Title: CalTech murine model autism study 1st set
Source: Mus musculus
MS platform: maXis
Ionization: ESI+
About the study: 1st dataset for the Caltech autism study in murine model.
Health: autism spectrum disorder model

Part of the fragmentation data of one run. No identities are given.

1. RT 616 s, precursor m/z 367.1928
strong (>30%): 367.191
medium (5-30%): 116.984 150.984 209.048 228.027 251.102 263.156 308.012 365.139 365.231

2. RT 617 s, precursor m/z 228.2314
strong (>30%): 228.231
medium (5-30%): 79.055 83.084 98.977 117.036 130.993 131.955 143.997 158.960 202.092

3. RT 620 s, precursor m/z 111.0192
strong (>30%): 78.997 87.003 88.004 97.010 97.999 100.011 109.019
medium (5-30%): 82.994 91.008 102.954

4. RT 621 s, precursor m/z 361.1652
strong (>30%): 211.025 361.163
medium (5-30%): 167.925 170.997 176.993 183.026 189.009 191.038 223.025 359.164

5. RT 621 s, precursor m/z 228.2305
strong (>30%): 228.229
medium (5-30%): 109.104 129.968 148.977 186.065 186.972 188.092 188.948 210.123 219.127

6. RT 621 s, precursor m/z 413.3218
strong (>30%): 413.323
medium (5-30%): 162.947 406.444
weak (<5%): 124.999 174.905 180.956 184.065 233.230 270.868 371.770

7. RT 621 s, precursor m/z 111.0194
strong (>30%): 78.997 88.004 97.009
medium (5-30%): 79.994 87.000 89.002 91.009 93.000 100.013 109.018

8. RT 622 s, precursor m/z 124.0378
strong (>30%): 124.038
weak (<5%): 80.049 107.077 115.964 116.966

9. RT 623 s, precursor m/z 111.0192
strong (>30%): 88.004 97.009 98.001 100.011 109.018
medium (5-30%): 78.998 79.997 96.008 101.008 106.014

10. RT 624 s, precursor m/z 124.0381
strong (>30%): 124.038
weak (<5%): 80.047 83.061 103.955 107.059 115.961

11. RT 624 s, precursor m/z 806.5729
strong (>30%): 184.071
medium (5-30%): 146.982 185.079 341.308 623.497 749.518 806.565
weak (<5%): 265.991 386.289 804.507

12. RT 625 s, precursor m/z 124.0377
strong (>30%): 124.038
weak (<5%): 78.030 81.052 89.899 115.960 116.974

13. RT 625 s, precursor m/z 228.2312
strong (>30%): 228.229
medium (5-30%): 83.014 115.965 163.959 168.975 179.011 190.005 193.159 204.020 220.903

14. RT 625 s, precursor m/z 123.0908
strong (>30%): 78.036 80.049 123.092
medium (5-30%): 115.967

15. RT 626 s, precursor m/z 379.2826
strong (>30%): 379.283
medium (5-30%): 171.023 179.084 187.144 227.037 229.028 337.164 337.206 376.773 377.282

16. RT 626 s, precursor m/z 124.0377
strong (>30%): 124.038
weak (<5%): 92.947 115.965 116.971 122.023

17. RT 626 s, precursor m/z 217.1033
strong (>30%): 217.104
medium (5-30%): 89.056 174.955 194.998 207.133
weak (<5%): 109.098 140.001 149.010 149.105 174.899

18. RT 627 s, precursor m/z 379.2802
strong (>30%): 379.284
medium (5-30%): 79.055 85.066 112.021 180.103 184.071 292.844 322.206 333.070 377.194

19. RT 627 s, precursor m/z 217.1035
strong (>30%): 217.102
medium (5-30%): 115.963 131.001 133.925 151.940 156.929 174.959 176.951 198.124 207.136

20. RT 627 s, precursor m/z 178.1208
strong (>30%): 178.121
medium (5-30%): 119.045 137.922 145.927 148.948 159.007 166.987
weak (<5%): 144.095

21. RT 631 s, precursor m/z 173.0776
strong (>30%): 173.077
medium (5-30%): 132.958 141.950 150.966 156.066

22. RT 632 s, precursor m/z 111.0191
strong (>30%): 88.003 97.009 98.002
medium (5-30%): 78.990 78.997 83.998 100.014 106.013 108.010 109.019

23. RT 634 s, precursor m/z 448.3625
strong (>30%): 171.135 448.367
medium (5-30%): 86.094 96.093 135.007 272.983 369.686 389.202 399.260 417.334

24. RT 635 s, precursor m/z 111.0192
strong (>30%): 78.998 83.996 88.002 97.008 100.014
medium (5-30%): 84.944 93.006 99.011 109.018 111.020

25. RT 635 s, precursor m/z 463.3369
strong (>30%): 171.137
medium (5-30%): 85.098 173.082 184.984 229.107 252.182 252.835 281.050 305.163 371.265

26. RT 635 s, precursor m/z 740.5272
strong (>30%): 599.502 600.508 740.527
medium (5-30%): 135.125 184.076 313.273 314.276 361.272 401.231 736.389

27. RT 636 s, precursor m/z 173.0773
strong (>30%): 173.075
medium (5-30%): 89.906 91.906 109.099 125.966 130.058 130.932 149.962 151.851 151.939

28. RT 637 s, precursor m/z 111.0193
strong (>30%): 79.000 88.003 97.009 100.012
medium (5-30%): 87.002 89.004 89.101 96.010 101.010 109.019

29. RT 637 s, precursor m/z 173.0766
strong (>30%): 173.077
medium (5-30%): 133.931 136.050 149.956 169.950
weak (<5%): 128.094 151.948 161.934

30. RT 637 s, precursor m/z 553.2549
strong (>30%): 553.256
medium (5-30%): 90.061 105.071 184.072 254.925 296.906 392.039 411.015 416.859 551.315
